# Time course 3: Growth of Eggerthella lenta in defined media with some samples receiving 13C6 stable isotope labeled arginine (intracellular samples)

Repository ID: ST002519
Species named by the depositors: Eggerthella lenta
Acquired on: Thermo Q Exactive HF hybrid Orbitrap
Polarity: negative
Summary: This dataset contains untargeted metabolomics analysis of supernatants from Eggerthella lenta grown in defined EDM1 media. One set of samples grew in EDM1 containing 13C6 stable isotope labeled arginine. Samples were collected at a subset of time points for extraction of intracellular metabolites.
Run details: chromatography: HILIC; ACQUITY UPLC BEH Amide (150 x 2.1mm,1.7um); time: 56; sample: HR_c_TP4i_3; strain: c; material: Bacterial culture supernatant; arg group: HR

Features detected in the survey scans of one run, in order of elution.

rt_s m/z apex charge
454 142.9818 3.2e4 -
454 188.9334 2.7e4 -
454 256.8467 2.7e4 -
454 238.8703 2.4e4 -
454 128.0619 2.1e4 -
454 119.9244 2.1e4 -
454 375.8785 2.0e4 -
454 98.9721 1.8e4 -
454 144.9775 1.3e4 -
454 328.9042 2.6e4 -
454 443.8661 1.5e4 -
454 208.9349 1.4e4 -
455 272.8836 3.4e4 -
455 197.9634 2.1e4 -
456 172.9580 1.0e5 -
456 184.9160 7.1e4 -
456 326.9036 7.0e4 -
456 218.9636 3.9e4 -
456 320.8912 2.7e4 -
456 238.9319 2.2e4 -
456 332.9224 1.8e4 -
456 254.9269 1.7e4 -
456 264.9347 1.4e4 -
457 371.9016 2.4e4 -
457 306.9195 2.1e4 -
457 115.9299 1.9e4 -
457 278.0261 1.8e4 -
457 346.0136 1.4e4 -
457 256.0441 1.4e4 -
457 115.9429 1.3e5 -
457 146.0459 4.3e4 -
457 248.0543 3.7e4 -
457 316.0417 3.4e4 -
457 132.0303 1.7e4 -
457 384.0294 1.6e4 -
458 73.0295 6.0e4 -
458 99.0089 4.2e4 -
459 249.9641 3.8e4 -
459 116.9959 3.2e4 -
459 128.0085 2.2e4 -
460 656.8864 1.8e5 1
460 724.8742 1.3e5 -
460 792.8616 8.6e4 1
460 622.8923 3.2e4 -
460 826.8556 3.1e4 -
460 174.9298 2.0e4 -
460 84.9908 1.8e4 -
460 691.3821 1.7e4 -
460 725.3749 1.5e4 -
460 164.0354 1.3e4 -
461 100.9148 1.0e5 -
461 690.8799 5.5e4 -
461 129.0195 5.1e4 -
461 860.8494 4.7e4 -
461 758.8677 4.1e4 -
461 131.0350 3.3e4 -
461 187.0725 1.5e4 -
461 188.0566 1.2e5 -
461 215.9971 7.1e4 -
461 115.9161 5.3e4 -
461 172.0073 3.8e4 -
461 189.0599 3.2e4 -
461 144.9168 2.7e4 -
461 85.9466 2.1e4 -
462 112.9646 1.0e5 -
462 113.0087 8.8e4 -
462 193.0702 2.0e4 -
462 287.9563 1.9e4 -
462 112.6484 1.3e4 -
463 100.9262 4.5e4 -
463 198.9944 4.2e4 -
463 112.9992 3.6e4 -
463 376.0578 2.5e4 -
463 289.9571 2.0e4 -
463 318.9525 1.9e4 -
463 378.0739 1.7e4 -
463 184.0593 1.6e4 -
463 260.9945 1.6e4 -
463 283.9585 1.6e4 -
463 147.9470 1.4e4 -
464 114.0561 5.1e4 -
464 175.9247 3.4e4 -
464 181.0719 3.0e4 -
464 128.0630 1.9e4 -
464 468.8976 1.8e4 -
464 478.8484 1.7e4 -
464 201.9578 1.4e4 -
464 129.9364 1.8e5 -
464 192.0668 1.6e5 -
464 174.9263 1.3e5 1
464 98.0249 1.1e5 -
464 119.0350 6.5e4 -
464 171.9319 5.7e4 -
464 90.9883 4.4e4 -
464 131.0714 4.1e4 -
464 165.0558 3.6e4 -
464 342.8730 2.8e4 -
464 410.8612 2.4e4 -
464 145.0700 2.2e4 -
464 530.8662 2.0e4 -
464 400.9096 1.9e4 -
464 374.9069 1.8e4 -
464 126.0309 1.7e4 -
464 101.9415 1.7e4 -
464 202.9351 1.5e4 -
464 187.8890 1.5e4 -
464 92.0255 1.5e4 -
464 469.9138 1.5e4 -
464 388.8788 1.4e4 -
464 442.8946 1.3e4 -
464 212.9895 1.3e4 -
465 394.8911 1.4e5 1
465 326.9037 9.8e4 1
465 462.8790 4.8e4 -
465 320.8911 4.0e4 -
465 333.9387 2.2e4 -
465 401.9261 2.0e4 -
465 332.9225 1.8e4 -
465 238.9319 1.8e4 -
465 98.9069 1.6e4 -
465 236.9294 1.5e4 -
465 265.9507 1.4e4 -
465 598.8538 1.3e4 -
465 189.9213 1.3e4 -
465 398.8869 1.3e4 -
466 91.0001 1.8e4 -
466 322.9143 1.7e4 -
467 101.9342 1.6e5 -
467 91.0204 4.3e4 -
467 396.8918 2.3e4 -
468 115.8988 6.9e4 -
469 89.0245 1.9e5 -
469 236.9531 1.7e4 -
469 258.9161 9.2e4 -
469 115.9430 7.1e4 -
469 375.8785 1.3e4 -
470 132.8679 7.0e4 -
470 175.0185 3.9e4 -
470 146.9686 2.3e4 -
470 472.8343 1.7e4 -
471 130.0510 1.5e5 -
471 102.0197 1.4e5 -
471 111.0201 1.2e5 -
471 328.9040 3.4e4 -
472 91.0076 2.4e4 -
472 330.8997 1.4e4 -
472 191.9323 1.3e4 -
472 184.9160 6.2e4 -
472 102.9569 4.6e4 -
472 239.9032 3.1e4 -
472 100.9390 2.0e4 -
472 91.0070 2.0e4 -
473 195.9059 6.7e4 1
473 134.8653 4.9e4 -
473 252.9037 2.3e4 -
473 121.9441 2.1e4 -
473 61.9971 1.7e4 -
473 262.9121 1.5e4 -
473 372.8085 1.3e4 -
473 316.8749 1.3e4 -
473 336.8590 1.3e4 -
473 181.0927 1.3e4 -
474 118.9242 8.6e4 -
474 192.9289 7.4e4 -
474 135.8948 4.9e4 -
474 200.8591 3.5e4 -
474 207.9313 2.6e4 -
474 192.9114 2.3e4 -
474 164.8976 1.9e4 -
474 229.8745 1.5e4 -
474 388.8423 1.3e4 -
474 89.0245 1.9e5 -
474 118.0510 1.6e5 -
474 165.8945 4.8e4 -
474 256.8465 3.1e4 -
474 148.9188 1.8e4 -
475 163.8975 1.3e5 -
475 115.8984 9.1e4 -
475 312.8366 6.5e4 1
475 335.8915 5.9e4 -
475 118.9269 5.9e4 -
475 229.9012 5.6e4 -
475 90.9876 5.4e4 -
475 102.9488 4.4e4 -
475 180.8997 4.4e4 -
475 194.9244 2.9e4 -
475 196.9031 1.8e4 -
475 284.8415 1.5e4 -
475 225.8976 1.5e4 -
475 116.9335 1.4e4 -
475 185.9114 1.3e4 -
476 285.9089 4.0e4 -
476 170.8710 1.4e4 -
477 199.9695 3.3e4 -
477 343.8940 1.4e4 -
477 244.8489 1.4e4 -
477 136.8917 1.4e5 -
477 100.9526 4.6e4 1
477 144.9559 4.3e4 -
477 132.9002 2.7e4 -
